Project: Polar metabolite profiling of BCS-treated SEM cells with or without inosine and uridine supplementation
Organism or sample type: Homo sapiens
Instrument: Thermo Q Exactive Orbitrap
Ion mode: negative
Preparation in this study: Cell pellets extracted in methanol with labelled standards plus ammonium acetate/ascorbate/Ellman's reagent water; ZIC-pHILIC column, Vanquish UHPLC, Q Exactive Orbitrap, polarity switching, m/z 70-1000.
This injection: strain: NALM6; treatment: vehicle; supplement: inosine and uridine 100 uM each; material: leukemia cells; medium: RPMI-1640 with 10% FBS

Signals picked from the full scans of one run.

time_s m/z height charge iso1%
704 163.075 1.3e5 - -
704 246.002 1.1e5 - -
704 274.057 1.0e5 - -
704 563.000 9.2e4 - -
704 237.026 8.7e4 - -
704 130.089 8.5e4 - -
704 171.104 7.3e4 - -
705 151.995 1.1e6 - -
705 359.026 3.5e5 - -
705 263.041 2.6e5 - -
705 252.469 2.0e5 - -
705 189.022 1.9e5 - -
705 198.955 9.4e4 - -
705 171.140 9.1e4 - -
706 559.097 3.2e5 - -
706 484.025 2.1e5 - -
706 286.919 1.1e5 - -
707 503.945 7.9e5 1 24
707 482.979 3.0e5 - -
707 73.029 1.7e5 - -
707 385.062 1.7e5 - -
707 318.047 1.2e5 - -
708 458.902 1.2e6 - -
708 87.009 9.2e5 - -
708 99.009 8.9e5 - -
710 197.915 1.3e6 - -
710 154.998 7.1e5 - -
710 460.900 6.6e5 - -
710 200.994 3.3e5 - -
710 71.014 2.6e5 - -
710 335.062 2.1e5 - -
710 256.236 1.7e5 - -
710 400.975 1.1e5 - -
711 130.024 5.4e5 - -
711 345.027 2.8e5 - -
711 153.946 2.8e5 - -
711 402.011 2.6e5 - -
711 389.017 2.3e5 - -
711 87.007 1.6e5 - -
711 161.037 1.5e5 - -
711 200.981 1.5e5 - -
711 137.037 1.5e5 - -
711 201.982 1.3e5 - -
712 167.990 5.1e5 - -
712 124.988 2.4e5 - -
712 247.046 2.0e5 - -
712 123.992 1.6e5 - -
712 164.019 1.5e5 - -
712 175.015 1.5e5 - -
713 319.031 1.2e6 1 17
713 168.985 1.0e6 - -
713 135.988 8.2e5 - -
713 138.987 6.9e5 - -
713 357.027 2.2e5 - -
713 396.971 1.7e5 - -
713 95.014 1.5e5 - -
713 461.903 1.5e5 - -
713 154.967 1.1e5 - -
713 92.027 1.0e5 - -
714 127.005 1.3e6 - -
714 85.029 1.3e6 - -
714 124.995 6.5e5 - -
714 107.992 5.3e5 - -
714 317.936 2.3e5 - -
714 233.030 2.2e5 - -
714 500.971 2.0e5 - -
714 340.060 1.9e5 - -
715 219.969 6.4e5 - -
715 125.008 5.8e5 - -
715 73.029 2.8e5 - -
715 373.022 2.6e5 - -
715 511.074 2.6e5 - -
715 288.036 2.0e5 - -
715 131.036 1.7e5 - -
717 197.912 1.5e6 - -
717 136.995 1.5e6 - -
717 198.059 1.3e6 - -
717 421.043 7.2e5 1 25
717 154.003 6.2e5 - -
717 98.490 4.5e5 - -
717 154.986 4.1e5 - -
717 154.048 3.2e5 - -
717 420.047 2.3e5 - -
717 170.996 2.1e5 - -
717 459.905 2.0e5 - -
717 125.000 1.7e5 - -
718 116.984 1.6e6 - -
718 197.975 1.3e6 - -
718 339.057 1.1e6 - -
718 174.013 5.7e5 - -
718 139.995 4.2e5 - -
718 153.948 4.1e5 - -
718 96.004 3.8e5 - -
718 197.909 3.8e5 - -
718 154.050 3.4e5 - -
718 418.962 3.0e5 - -
718 201.987 2.7e5 - -
718 123.995 2.7e5 - -
718 422.087 1.9e5 - -
718 131.000 1.5e5 - -
